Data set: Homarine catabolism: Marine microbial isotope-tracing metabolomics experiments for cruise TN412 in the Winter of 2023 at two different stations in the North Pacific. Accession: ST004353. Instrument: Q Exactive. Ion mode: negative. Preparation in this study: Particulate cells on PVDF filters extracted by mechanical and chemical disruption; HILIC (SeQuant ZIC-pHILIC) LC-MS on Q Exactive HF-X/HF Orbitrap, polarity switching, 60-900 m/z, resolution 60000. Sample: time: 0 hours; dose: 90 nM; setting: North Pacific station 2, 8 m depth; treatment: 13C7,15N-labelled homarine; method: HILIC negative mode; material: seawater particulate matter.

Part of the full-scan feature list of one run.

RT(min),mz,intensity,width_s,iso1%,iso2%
0.08,116.927,3.8e7,5,-,-
0.08,61.987,7.8e6,5,-,-
0.08,65.013,4.7e6,4,-,-
0.08,122.035,4.1e6,6,-,-
0.08,107.035,2.9e6,8,-,-
0.08,136.051,2.4e6,6,-,-
0.08,82.029,2.4e6,5,-,-
0.08,108.020,2.2e6,5,5,-
0.08,99.925,1.9e6,6,-,-
0.08,96.008,1.7e6,5,-,-
0.08,145.051,1.2e6,5,-,-
0.08,75.008,1.2e6,5,-,-
0.08,131.035,1.1e6,5,-,-
0.08,72.992,9.5e5,5,-,-
0.08,114.019,8.1e5,5,-,-
0.08,96.959,6.5e5,5,-,-
0.08,72.008,5.9e5,5,-,-
0.08,84.019,5.8e5,8,-,-
0.11,73.016,9.0e6,4,-,-
0.13,88.039,1.9e6,6,-,-
0.13,135.944,7.7e5,8,-,-
0.14,80.964,1.1e6,15,-,-
0.16,61.987,3.1e6,9,-,-
0.21,162.959,6.5e6,36,1,1
0.21,122.967,5.1e6,46,1,1
0.21,100.984,2.3e6,48,-,-
0.21,166.957,1.5e6,40,-,-
0.21,268.925,8.5e5,26,-,-
0.21,206.950,6.0e5,22,-,-
0.21,140.977,5.8e5,26,-,-
0.21,144.974,5.6e5,9,-,-
0.22,228.932,7.9e6,33,3,2
0.22,188.939,6.5e6,37,-,-
0.22,294.904,4.9e6,32,4,2
0.22,334.896,3.9e6,32,-,-
0.22,367.882,1.4e6,25,-,-
0.24,400.868,4.5e6,26,5,2
0.24,347.886,1.5e6,26,-,-
0.24,440.861,1.3e6,26,6,3
0.24,612.797,9.2e5,25,-,-
0.24,94.979,6.0e5,35,-,-
0.25,506.832,8.2e5,25,8,-
0.36,80.011,8.3e5,55,-,-
0.52,116.927,1.1e6,41,-,-
0.61,61.987,2.0e6,9,-,-
0.63,109.040,8.2e5,12,-,-
0.90,132.056,6.3e5,12,-,-
0.98,61.987,2.2e6,25,-,-
1.04,107.035,1.5e6,19,-,-
1.04,109.040,1.4e6,21,-,-
1.04,82.040,9.4e5,9,-,-
1.19,61.987,2.2e6,8,-,-
1.21,116.927,7.0e5,26,-,-
1.32,94.979,6.1e5,40,-,-
1.46,82.040,8.6e5,13,-,-
1.46,132.056,8.0e5,10,-,-
1.46,105.045,5.9e5,20,-,-
1.54,61.987,2.4e6,20,-,-
1.54,122.966,1.1e6,4,-,-
1.55,223.020,6.8e5,6,-,-
1.57,132.056,1.1e6,4,-,-
1.58,120.056,7.6e5,21,-,-
1.58,130.040,5.6e5,21,-,-
1.60,122.966,1.1e6,34,-,-
1.61,106.040,1.1e7,24,5,1
1.61,107.035,2.1e6,26,5,-
1.61,91.029,1.6e6,27,6,3
1.61,109.040,1.6e6,18,-,-
1.61,65.013,1.2e6,21,-,-
1.61,132.056,1.1e6,13,-,-
1.61,209.094,9.8e5,7,12,-
1.61,121.051,7.2e5,14,-,-
1.61,81.045,7.1e5,39,-,-
1.66,61.987,2.4e6,18,-,-
1.66,157.123,1.7e6,7,8,-
1.83,159.084,9.3e5,10,-,-
1.86,100.984,7.3e5,21,-,-
1.91,61.987,2.1e6,4,-,-
1.95,61.987,2.3e6,11,-,-
1.98,94.979,7.2e5,39,-,-
2.08,107.036,7.4e5,6,-,-
2.09,94.979,7.3e5,10,-,-
2.12,91.029,1.5e6,7,-,-
2.12,82.040,8.7e5,11,-,-
2.12,105.045,5.8e5,11,-,-
2.21,115.075,6.2e5,6,-,-
2.23,91.021,5.0e6,5,-,-
2.23,61.987,2.4e6,19,-,-
2.23,74.990,5.9e5,5,-,-
2.29,135.044,7.1e5,4,-,-
2.45,94.979,7.5e5,18,-,-
2.48,105.045,6.6e5,17,-,-
2.57,61.987,2.2e6,9,-,-
2.58,107.035,1.9e6,23,5,-
2.58,109.040,1.6e6,29,-,-
2.58,91.029,1.4e6,19,-,-
2.58,132.056,1.2e6,17,-,-
2.58,65.013,1.1e6,17,-,-
2.58,82.040,9.1e5,21,-,-
2.63,61.987,2.2e6,4,-,-
2.69,105.045,5.7e5,6,-,-
2.86,132.056,9.8e5,9,-,-
2.92,61.987,2.4e6,29,-,-
3.14,65.013,9.8e5,4,-,-
3.14,82.040,9.0e5,8,-,-
3.14,132.056,7.5e5,15,-,-
3.20,107.035,1.1e6,5,-,-
3.29,82.040,9.3e5,8,-,-
3.32,105.045,5.8e5,14,-,-
3.35,61.987,2.2e6,11,-,-
3.44,82.040,8.9e5,8,5,-
3.46,61.987,2.3e6,10,-,-
3.48,132.056,1.0e6,21,-,-
3.61,132.056,1.2e6,12,10,4
3.61,120.056,8.3e5,18,7,-
3.61,145.051,7.6e5,24,-,-
3.61,121.051,7.4e5,10,-,-
3.61,133.051,6.2e5,23,7,24
3.61,107.043,5.7e5,29,8,-
3.61,131.035,5.6e5,20,8,24
3.63,107.035,2.2e6,23,-,-
3.63,109.040,1.6e6,35,7,-
3.63,82.040,9.0e5,19,-,-
3.63,105.045,7.0e5,18,-,-
3.64,65.013,1.0e6,33,3,-
3.77,61.987,2.4e6,12,-,-
3.89,61.987,2.4e6,20,-,-
4.13,132.056,9.3e5,7,-,-
4.21,82.040,7.6e5,11,-,-
4.24,61.987,2.4e6,10,-,-
4.32,120.056,5.7e5,6,-,-
4.41,61.987,2.4e6,4,-,-
4.44,81.045,7.8e5,47,-,-
4.49,107.035,2.4e6,26,-,-
4.49,61.987,2.3e6,7,-,-
4.49,132.056,1.3e6,17,-,-
4.49,120.056,9.1e5,17,-,-
4.49,105.045,7.7e5,17,-,-
4.49,107.043,7.2e5,27,-,-
4.62,61.987,2.3e6,7,-,-
4.73,61.987,2.4e6,4,-,-
4.88,130.040,7.5e5,14,-,-
4.96,61.987,2.4e6,13,-,-
4.98,134.046,5.9e5,5,-,-
4.99,105.045,9.5e5,50,-,-
5.01,81.045,8.6e5,10,6,-
5.02,82.029,6.4e5,21,-,-
5.02,118.040,6.3e5,15,-,-
5.02,150.066,5.6e5,62,-,-
5.04,82.040,1.5e6,28,-,-
5.04,68.013,8.1e5,60,-,-
5.04,136.051,7.1e5,48,-,-
5.04,123.055,6.7e5,57,-,-
5.04,110.035,5.7e5,28,-,-
5.08,131.035,6.2e5,27,-,-
5.13,61.987,2.4e6,5,-,-
5.21,61.987,2.4e6,7,-,-
5.27,134.046,8.3e5,23,-,-
5.33,61.987,2.3e6,5,-,-
5.33,82.029,5.9e5,18,-,-
5.34,81.045,6.9e5,5,7,-
5.40,61.987,2.3e6,7,-,-
5.45,105.045,8.6e5,23,-,-
5.50,120.056,1.1e6,47,-,-
5.50,118.040,6.7e5,16,-,-
5.54,66.008,6.4e5,12,-,-
5.60,126.904,1.6e6,12,-,-
5.66,106.040,1.7e7,62,5,-
5.66,109.040,2.4e6,59,-,-
5.66,91.029,2.3e6,56,7,-
5.66,65.013,1.9e6,61,4,-
5.66,82.040,1.8e6,12,4,-
5.66,120.056,1.1e6,11,8,-
5.66,145.051,1.1e6,33,7,-
5.66,81.045,1.0e6,39,-,-
5.66,130.040,8.3e5,47,-,-
5.66,148.051,7.4e5,57,-,-
5.66,82.029,6.8e5,10,-,-
5.66,111.055,6.1e5,12,-,-
5.66,159.067,5.9e5,78,-,-
5.82,209.949,2.5e6,14,12,15
5.82,146.965,1.4e6,20,-,-
5.86,61.987,8.1e7,14,0,1
5.89,157.051,7.1e5,16,-,-
5.91,248.973,2.0e7,507,-,-
5.91,107.035,5.5e6,11,3,-
5.91,109.040,3.1e6,12,6,-
5.91,91.029,2.3e6,21,-,-
5.91,132.056,2.3e6,16,-,-
5.91,82.040,1.9e6,10,-,-
5.91,145.051,1.6e6,14,8,-
5.91,121.051,1.5e6,16,-,-
5.91,131.035,1.3e6,6,-,-
5.91,133.051,1.1e6,16,-,-
5.91,118.040,1.0e6,11,6,-
5.91,134.035,1.0e6,6,-,-
5.91,171.067,8.9e5,11,-,-
5.91,163.062,8.8e5,16,12,-
5.91,124.051,8.8e5,5,-,-
5.91,147.067,7.8e5,8,6,-
